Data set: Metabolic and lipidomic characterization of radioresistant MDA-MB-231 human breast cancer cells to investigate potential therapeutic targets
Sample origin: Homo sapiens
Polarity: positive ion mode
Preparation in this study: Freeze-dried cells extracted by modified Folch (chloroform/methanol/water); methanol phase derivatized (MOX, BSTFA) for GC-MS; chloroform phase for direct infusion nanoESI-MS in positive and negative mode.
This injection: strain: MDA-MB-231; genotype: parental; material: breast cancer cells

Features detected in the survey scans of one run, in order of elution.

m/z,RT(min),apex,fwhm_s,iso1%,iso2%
1070.6,0.13,1.8e4,6,-,-
598.5,0.13,1.6e4,10,-,-
758.1,0.13,2.3e4,6,-,-
748.5,0.13,1.9e4,4,-,-
959.4,0.13,1.7e4,2,62,-
585.5,0.13,1.5e4,1,-,-
1042.7,0.13,1.5e4,6,-,-
594.3,0.13,2.7e4,3,-,-
687.0,0.13,1.9e4,3,-,-
1033.9,0.13,1.8e4,6,-,-
614.2,0.13,1.6e4,7,-,-
580.6,0.13,1.4e4,5,-,-
720.0,0.13,2.0e4,1,-,-
480.7,0.13,1.6e4,2,-,-
800.1,0.14,2.7e4,3,-,-
1168.1,0.14,1.7e4,3,-,-
825.6,0.14,1.6e4,4,-,-
577.4,0.14,1.5e4,3,-,-
1072.7,0.14,1.5e4,11,-,-
562.5,0.14,1.4e4,1,-,-
536.8,0.14,1.4e4,2,-,-
706.7,0.14,1.4e4,1,-,-
776.4,0.14,2.2e4,2,54,-
822.7,0.14,1.9e4,9,62,-
1053.9,0.14,1.8e4,1,-,-
769.5,0.14,1.6e4,9,-,-
780.5,0.14,1.5e4,3,75,-
762.5,0.14,2.6e4,4,-,-
792.4,0.14,1.8e4,2,68,-
793.1,0.14,1.7e4,2,-,-
1035.9,0.14,1.6e4,2,-,-
819.8,0.14,2.8e4,1,-,-
985.6,0.14,2.4e4,1,-,-
768.5,0.14,2.0e4,2,-,-
796.5,0.14,1.8e4,9,-,-
686.0,0.14,1.8e4,9,-,-
593.0,0.14,2.4e4,3,-,-
718.8,0.14,2.0e4,2,-,-
785.1,0.15,3.0e4,12,-,-
734.4,0.15,2.4e4,2,69,-
706.5,0.15,2.0e4,5,-,-
836.4,0.15,1.6e4,4,-,-
797.3,0.15,1.5e4,7,-,-
823.2,0.15,1.5e4,3,-,-
834.6,0.15,1.9e4,18,-,-
774.3,0.15,1.6e4,9,-,-
744.4,0.15,1.5e4,5,-,-
770.4,0.15,1.5e4,2,-,-
704.1,0.15,1.6e4,6,-,-
685.3,0.15,1.5e4,2,-,-
752.3,0.15,1.5e4,7,-,-
826.8,0.15,1.5e4,2,-,-
622.7,0.15,1.4e4,2,-,-
684.2,0.15,1.9e4,7,-,-
537.2,0.15,1.8e4,6,-,-
1014.2,0.16,2.7e4,6,-,-
784.0,0.16,2.0e4,3,-,-
810.4,0.16,2.0e4,8,-,-
1168.5,0.16,1.7e4,3,-,-
687.3,0.16,1.6e4,3,-,-
831.0,0.16,1.5e4,2,-,-
593.2,0.16,2.4e4,4,-,-
808.6,0.16,2.1e4,6,-,-
797.6,0.16,2.1e4,7,-,-
986.2,0.16,1.9e4,4,-,-
616.3,0.16,1.6e4,1,-,-
614.6,0.16,1.4e4,3,-,-
784.8,0.16,3.1e4,4,-,-
532.3,0.16,2.3e4,1,-,-
564.4,0.16,2.0e4,3,-,-
633.1,0.16,1.7e4,5,63,-
1044.0,0.16,1.6e4,12,-,-
772.5,0.16,1.5e4,6,-,-
749.6,0.16,1.5e4,8,-,-
598.9,0.16,2.2e4,8,-,-
812.5,0.16,2.0e4,8,-,-
718.3,0.16,1.9e4,6,-,-
704.5,0.16,1.9e4,8,-,-
815.2,0.16,1.8e4,2,-,-
504.6,0.16,1.6e4,5,-,-
608.9,0.16,3.1e4,4,-,-
799.5,0.16,2.0e4,12,-,-
595.9,0.16,2.0e4,9,-,-
811.6,0.16,1.7e4,3,-,-
705.6,0.16,1.7e4,1,-,-
1037.1,0.16,1.5e4,3,103,-
613.1,0.17,2.3e4,2,59,-
834.5,0.17,1.8e4,2,-,-
591.0,0.17,1.7e4,12,-,-
1037.4,0.17,1.6e4,5,83,-
640.1,0.17,1.5e4,8,-,-
537.2,0.17,1.9e4,5,-,-
1058.2,0.17,1.7e4,2,69,-
747.5,0.17,1.6e4,5,-,-
806.4,0.17,1.6e4,10,-,-
680.9,0.17,1.5e4,1,-,-
792.7,0.17,1.5e4,1,-,-
896.5,0.17,2.0e4,7,-,-
778.3,0.17,1.6e4,3,-,-
791.4,0.17,1.6e4,3,-,-
